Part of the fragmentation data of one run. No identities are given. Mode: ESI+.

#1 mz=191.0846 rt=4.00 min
low (up to 15%): 109.101; 121.968; 140.985; 144.027; 147.095; 152.059; 165.070; 167.981; 168.928; 170.951; 178.073; 189.069
high (over 50%): 191.084

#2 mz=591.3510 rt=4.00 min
low (up to 15%): 94.066; 154.939; 191.086; 205.105; 231.040; 234.135; 280.196; 293.001; 318.996; 354.941; 374.160; 378.755; 385.288; 388.893; 420.498; 427.233; 475.660; 478.571; 491.983; 499.011; 520.324; 525.941; 533.439; 540.579; 551.368; 571.482
mid (15 to 50%): 279.196
high (over 50%): 278.190

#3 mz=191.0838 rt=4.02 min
low (up to 15%): 105.950; 107.926; 146.012; 149.011; 154.934; 167.021; 167.974; 169.071; 172.077; 173.091
high (over 50%): 191.085

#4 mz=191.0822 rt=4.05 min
low (up to 15%): 97.988; 149.952; 161.829; 176.999; 178.010; 185.946; 189.069
mid (15 to 50%): 167.977
high (over 50%): 191.085

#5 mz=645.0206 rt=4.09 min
mid (15 to 50%): 86.095; 99.985; 211.012; 254.906; 255.036; 289.956; 368.886; 400.375; 427.016; 442.825; 466.792; 469.099; 483.386; 488.905; 499.858; 508.438; 528.980; 529.455; 549.852; 550.158; 563.381; 571.464; 575.029; 620.189
high (over 50%): 182.889; 477.536; 569.049; 645.014

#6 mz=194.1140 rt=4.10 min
low (up to 15%): 135.041; 136.043; 136.916; 140.940; 158.026; 167.002; 170.041; 170.943; 177.136
high (over 50%): 194.117

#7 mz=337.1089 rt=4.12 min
low (up to 15%): 117.091; 124.013; 151.109; 172.996; 186.927; 193.017; 223.082; 224.932; 229.145; 257.058; 260.903; 263.097; 274.950; 292.898; 296.017; 303.966; 306.921; 310.932; 312.974; 315.035; 324.940; 331.219; 335.068
high (over 50%): 337.107

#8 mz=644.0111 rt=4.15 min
low (up to 15%): 192.022; 216.903; 243.008; 262.941; 266.986; 311.039; 320.868; 339.392; 347.349; 397.107; 411.996; 415.981; 432.026; 475.222; 475.799; 491.506; 503.344; 512.457; 514.530; 525.879; 540.976; 577.134; 581.447; 600.054; 602.021; 607.888; 641.004
high (over 50%): 644.014

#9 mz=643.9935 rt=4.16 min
mid (15 to 50%): 177.033; 186.024; 384.150; 437.015; 447.672; 463.302; 558.017; 567.454; 571.911; 581.116; 603.035; 603.073
high (over 50%): 179.020; 232.036; 276.183; 294.009; 356.040; 375.001; 484.345; 487.004; 542.049; 552.977; 555.384; 564.963; 597.160; 601.944; 602.019; 623.534

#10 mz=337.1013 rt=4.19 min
low (up to 15%): 142.981; 159.008; 173.112; 179.989; 180.972; 214.912; 223.046; 254.916; 270.952; 276.931; 277.884; 280.096; 289.892; 290.099; 307.370; 312.977; 314.107; 314.211; 318.233; 326.895; 327.081; 331.124; 335.181
high (over 50%): 337.102

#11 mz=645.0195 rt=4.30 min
mid (15 to 50%): 79.013; 83.019; 219.021; 318.896; 370.823; 408.484; 429.971; 512.795; 547.411; 547.777; 575.925; 607.482; 619.061; 642.010
high (over 50%): 112.993; 113.968; 167.938; 303.163; 319.985; 384.901; 483.003; 504.783; 515.026; 529.809; 557.619; 614.568; 622.016; 645.017

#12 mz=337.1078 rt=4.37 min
low (up to 15%): 98.985; 177.973; 193.063; 193.197; 208.922; 212.981; 224.035; 230.087; 237.977; 239.230; 249.175; 251.877; 253.071; 254.831; 276.911; 290.884; 295.200; 324.077; 326.904; 328.057; 331.207; 335.132
high (over 50%): 337.104

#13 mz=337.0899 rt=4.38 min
mid (15 to 50%): 139.141; 241.886; 247.913; 314.936; 315.896; 330.917; 331.215
high (over 50%): 207.070; 228.124; 233.899; 244.021; 250.943; 283.157; 298.018; 311.019; 313.058

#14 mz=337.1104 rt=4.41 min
mid (15 to 50%): 136.919; 140.927; 142.909; 175.103; 181.013; 236.905; 250.926; 297.054; 307.070; 310.884; 312.906; 325.879; 335.212
high (over 50%): 106.882; 156.948; 177.010; 219.000; 258.176; 269.172; 275.007; 280.981; 289.323; 301.077; 326.359

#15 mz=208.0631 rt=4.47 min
low (up to 15%): 84.957; 143.989
mid (15 to 50%): 125.977; 131.016; 151.997; 184.113; 189.051; 196.957; 197.051; 199.064; 206.060
high (over 50%): 208.064

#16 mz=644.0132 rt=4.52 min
low (up to 15%): 180.065; 224.942; 252.970; 295.938; 302.150; 317.058; 322.112; 325.903; 326.977; 331.031; 337.208; 349.192; 356.968; 374.943; 397.010; 405.487; 488.049; 514.785; 525.760; 558.007; 559.505; 590.502; 593.532; 616.013; 620.011; 631.473; 640.998
high (over 50%): 644.015

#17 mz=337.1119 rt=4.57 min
mid (15 to 50%): 81.070; 217.044; 276.943; 310.922
high (over 50%): 95.084; 164.877; 172.940; 195.022; 207.948; 208.939; 218.002; 275.120; 278.965; 279.962; 280.266; 292.149; 303.894; 305.020; 305.218; 305.921; 310.087; 311.165; 320.909; 321.215; 330.209; 332.882

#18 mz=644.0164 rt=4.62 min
low (up to 15%): 123.108; 140.066; 153.091; 323.941; 327.173; 328.814; 332.934; 356.022; 401.080; 422.992; 425.497; 449.202; 466.803; 517.943; 518.055; 533.472; 554.958; 555.202; 560.129; 578.242; 579.032; 583.556; 614.153; 641.007
mid (15 to 50%): 242.944; 302.837; 622.029
high (over 50%): 644.012

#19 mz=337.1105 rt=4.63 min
low (up to 15%): 113.963; 149.819; 173.017; 182.995; 211.934; 214.906; 229.079; 233.198; 241.112; 263.091; 295.163; 296.111; 296.237; 330.926; 331.167; 335.172
high (over 50%): 337.106

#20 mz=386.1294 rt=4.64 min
low (up to 15%): 126.992; 134.913; 162.009; 173.049; 181.004; 207.022; 215.091; 221.045; 230.116; 235.087; 285.224; 292.960; 307.892; 311.121; 325.074; 341.015; 343.069; 343.105; 344.031; 345.041; 345.147; 351.274; 360.027; 361.031; 361.082; 371.215
mid (15 to 50%): 229.110
high (over 50%): 386.130

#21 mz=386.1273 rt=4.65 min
low (up to 15%): 106.068; 131.062; 159.081; 194.916; 215.911; 222.902; 226.214; 230.088; 239.099; 250.932; 267.013; 274.919; 281.117; 285.171; 311.979; 322.166; 322.833; 325.877; 339.711; 351.030; 361.017; 372.188; 377.002; 377.265; 384.200; 384.272
mid (15 to 50%): 229.107
high (over 50%): 386.129

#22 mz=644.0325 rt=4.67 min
mid (15 to 50%): 153.035; 176.995; 357.235; 407.275; 470.763; 481.907; 510.458; 564.840; 594.685; 600.005; 601.963; 602.009; 612.308; 621.972; 639.017
high (over 50%): 140.994; 361.005; 446.049; 510.217; 526.258; 540.004; 553.949; 558.056; 564.219; 571.844; 572.883; 579.444; 582.552

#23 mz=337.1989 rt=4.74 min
mid (15 to 50%): 176.993; 181.065; 230.061; 230.949; 267.128; 272.998; 276.888; 281.084; 283.074; 299.232; 299.973; 307.032; 310.009; 314.199
high (over 50%): 187.934; 290.981; 305.930; 331.228

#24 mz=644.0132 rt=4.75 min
low (up to 15%): 116.997; 140.996; 171.999; 236.847; 261.915; 308.933; 319.882; 443.433; 449.379; 470.855; 501.037; 554.007; 570.102; 578.491; 586.838; 587.374; 590.272; 592.844; 594.998; 599.994; 602.020; 603.960; 618.412; 620.071; 622.101; 638.931; 641.005
high (over 50%): 644.007

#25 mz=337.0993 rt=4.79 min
mid (15 to 50%): 117.996; 138.886; 165.092; 236.046; 266.060; 268.959; 273.011; 311.193; 313.200; 325.867; 335.225
high (over 50%): 139.007; 144.989; 177.096; 198.007; 208.936; 222.897; 248.856; 263.082; 275.996; 285.946; 297.240; 320.058; 321.877; 330.400; 330.929; 331.221; 335.059

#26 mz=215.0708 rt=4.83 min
low (up to 15%): 84.960; 97.989; 98.987; 103.010; 119.032; 121.012; 131.972; 168.082; 170.985; 181.085; 182.093; 183.103; 195.069; 196.095; 205.067; 207.078; 213.064
mid (15 to 50%): 184.112; 204.063; 206.068; 212.107
high (over 50%): 215.071

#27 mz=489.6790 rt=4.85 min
low (up to 15%): 184.112; 185.115; 212.107; 213.111; 269.101; 280.065; 286.107; 298.075; 299.078; 305.083; 314.087; 317.090; 319.097; 329.105; 335.102; 343.121; 360.076; 370.096; 378.087; 388.107; 389.109
mid (15 to 50%): 316.086; 328.102; 333.114; 334.098
high (over 50%): 268.097; 342.118; 489.680

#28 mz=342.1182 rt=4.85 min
low (up to 15%): 183.105; 212.106; 250.048; 269.102; 270.098; 280.066; 286.107; 288.095; 293.010; 298.072; 299.071; 305.086; 314.051; 314.087; 316.043; 319.098; 326.099; 327.078; 329.105; 330.086; 335.095
mid (15 to 50%): 184.112; 316.086; 328.103; 333.111; 334.097
high (over 50%): 268.097; 342.118

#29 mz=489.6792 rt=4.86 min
low (up to 15%): 184.112; 212.107; 213.110; 242.119; 269.101; 280.064; 286.106; 298.075; 299.080; 305.083; 314.087; 317.090; 319.099; 329.105; 335.101; 343.120; 360.075; 370.098; 378.084; 388.108; 389.110
mid (15 to 50%): 316.086; 328.102; 333.114; 334.098
high (over 50%): 268.097; 342.119; 489.679

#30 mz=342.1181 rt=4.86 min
low (up to 15%): 81.068; 134.104; 184.112; 212.110; 269.099; 270.082; 274.079; 279.310; 280.063; 281.073; 286.106; 296.091; 298.075; 301.100; 313.877; 314.085; 317.091; 319.096; 328.101; 332.844; 333.060; 335.105; 338.795
mid (15 to 50%): 316.087; 333.113; 334.099
high (over 50%): 268.097; 342.118

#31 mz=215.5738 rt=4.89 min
low (up to 15%): 77.036; 84.959; 102.982; 103.005; 128.059; 133.965; 140.948; 155.059; 185.089; 189.914; 191.021; 203.780; 203.937
mid (15 to 50%): 133.922; 162.965; 185.114; 188.216; 188.973; 190.055; 192.087; 212.093; 213.072
high (over 50%): 184.110; 204.066

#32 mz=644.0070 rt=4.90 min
low (up to 15%): 177.089; 218.048; 268.936; 269.105; 281.028; 285.062; 286.107; 316.093; 332.326; 336.068; 406.880; 490.154; 491.903; 509.051; 532.383; 532.955; 540.761; 563.002; 564.270; 567.458; 584.216; 590.406; 595.372; 605.336; 610.559; 617.273
mid (15 to 50%): 644.003
high (over 50%): 336.123

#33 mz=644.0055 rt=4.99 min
mid (15 to 50%): 172.992; 288.916; 384.872; 504.809; 523.002; 602.337; 640.995
high (over 50%): 109.024; 184.080; 268.884; 275.269; 285.979; 336.126; 365.063; 367.670; 389.027; 399.854; 433.018; 498.163; 509.446; 513.434; 527.155; 546.078; 569.016; 580.276; 588.728; 601.974; 622.019

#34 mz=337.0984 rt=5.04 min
mid (15 to 50%): 85.104; 111.003; 120.984; 149.022; 149.059; 161.064; 209.041; 246.915; 248.026; 250.895; 250.942; 257.101; 258.011; 268.005; 295.828; 303.180; 312.913; 313.204; 319.263; 323.951; 329.219; 331.143
high (over 50%): 331.219

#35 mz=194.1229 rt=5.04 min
mid (15 to 50%): 107.047; 121.030; 136.010; 171.083; 178.069; 192.154
high (over 50%): 135.043; 149.056

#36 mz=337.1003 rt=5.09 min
low (up to 15%): 134.017; 140.131; 154.925; 155.002; 199.066; 216.985; 224.050; 240.961; 260.080; 274.156; 280.885; 281.097; 298.904; 309.906; 311.186; 321.949; 332.218; 335.215
high (over 50%): 337.105

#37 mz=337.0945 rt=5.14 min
mid (15 to 50%): 232.882; 263.045
high (over 50%): 121.028; 177.022; 197.192; 200.072; 208.070; 225.932; 258.888; 281.065; 295.025; 299.930; 307.023; 308.087; 310.157; 313.937; 331.214; 335.212

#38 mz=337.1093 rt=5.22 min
low (up to 15%): 99.986; 157.979; 183.003; 190.957; 192.018; 231.090; 260.943; 265.936; 271.852; 272.104; 295.195; 296.941; 297.116; 306.933; 308.745; 308.927; 313.987; 335.205; 335.267
high (over 50%): 337.105

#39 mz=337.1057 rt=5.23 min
low (up to 15%): 145.101; 152.879; 171.026; 182.961; 194.956; 195.060; 196.123; 205.897; 213.010; 231.937; 233.028; 236.920; 261.037; 274.953; 302.935; 303.185; 312.023; 314.042; 314.880; 317.002; 319.129; 325.092; 325.862; 329.130; 331.216; 335.019; 335.142
high (over 50%): 337.106

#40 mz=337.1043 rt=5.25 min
low (up to 15%): 105.025; 157.078; 160.993; 166.962; 223.067; 242.891; 247.957; 267.146; 280.878; 283.134; 284.073; 301.956; 308.084; 310.174; 313.065; 314.893; 324.982; 331.223; 332.230
high (over 50%): 337.105

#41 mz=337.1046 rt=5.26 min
low (up to 15%): 86.057; 140.963; 161.025; 187.060; 193.000; 223.038; 229.055; 249.112; 256.890; 270.975; 280.904; 284.020; 288.950; 303.102; 312.008; 313.867; 314.221; 314.951; 316.090; 326.042; 326.858; 331.202; 335.197
high (over 50%): 337.105

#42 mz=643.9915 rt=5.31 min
mid (15 to 50%): 184.998; 242.970; 361.999; 366.792; 376.981; 392.172; 436.924; 464.803; 500.040; 507.131; 513.388; 515.027; 561.984; 575.766; 590.173; 594.871; 596.448; 600.087; 602.036; 619.088; 620.783
high (over 50%): 317.058; 389.398; 425.022; 603.031; 606.543; 616.878; 628.969

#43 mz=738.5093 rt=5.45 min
mid (15 to 50%): 136.918; 143.046; 176.997; 189.003; 228.930; 250.908; 264.978; 268.873; 333.846; 378.339; 379.243; 381.055; 414.937; 419.185; 429.147; 485.254; 578.958; 633.007; 638.965; 674.933; 695.026; 709.058; 713.645; 717.231; 721.463; 725.901; 736.571
high (over 50%): 738.500

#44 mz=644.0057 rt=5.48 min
low (up to 15%): 160.942; 184.066; 215.034; 235.082; 257.211; 265.863; 270.868; 277.013; 299.864; 302.011; 320.011; 361.227; 397.167; 414.975; 420.139; 440.823; 449.791; 545.030; 570.800; 602.844; 603.609; 606.470; 611.926; 612.332; 619.962; 629.318; 641.017
high (over 50%): 644.012

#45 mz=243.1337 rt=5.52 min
low (up to 15%): 87.040; 116.996; 147.081; 191.132; 191.945; 201.019; 211.148; 212.840; 215.151; 216.113; 216.128; 218.997; 225.003; 227.922
mid (15 to 50%): 220.974
high (over 50%): 243.134

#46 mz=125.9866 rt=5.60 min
low (up to 15%): 76.031
mid (15 to 50%): 102.971
high (over 50%): 84.959

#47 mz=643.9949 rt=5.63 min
mid (15 to 50%): 155.013; 178.886; 238.039; 255.196; 423.030; 438.192; 522.161; 553.037; 572.793; 575.777; 594.237; 605.013; 611.016; 624.587
high (over 50%): 121.048; 317.047; 348.083; 398.027; 443.401; 474.222; 516.459; 574.972; 578.783; 583.497; 603.025; 614.938; 622.008; 629.330

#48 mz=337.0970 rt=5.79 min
mid (15 to 50%): 99.986; 140.066; 189.008; 218.130; 222.943; 224.916; 238.895; 250.186; 268.862; 278.979; 296.977; 299.189; 331.215; 333.891; 335.213
high (over 50%): 139.006; 151.072; 156.042; 198.903; 238.938; 284.297; 288.995; 293.088; 302.029; 312.927; 313.120; 313.209; 314.085

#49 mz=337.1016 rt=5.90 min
low (up to 15%): 133.099; 143.019; 159.040; 185.048; 230.870; 257.050; 260.879; 271.296; 284.048; 295.878; 297.024; 304.136; 308.815; 308.899; 313.014; 320.953; 326.915; 332.146
high (over 50%): 337.106

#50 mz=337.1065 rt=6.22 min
low (up to 15%): 82.937; 161.014; 181.000; 213.865; 228.985; 239.239; 257.992; 260.037; 260.934; 265.129; 290.922; 295.070; 305.072; 326.911; 332.226; 335.367
high (over 50%): 337.107

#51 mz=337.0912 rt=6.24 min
mid (15 to 50%): 168.859; 190.987; 237.933; 249.198; 290.884; 297.138; 299.085; 311.894; 332.214; 335.298
high (over 50%): 191.924; 252.106; 282.284; 295.905; 317.891; 319.260; 330.901; 331.220; 335.214

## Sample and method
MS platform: impact
Run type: standard
Method: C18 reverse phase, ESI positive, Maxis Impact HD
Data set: Malawi Legume Study
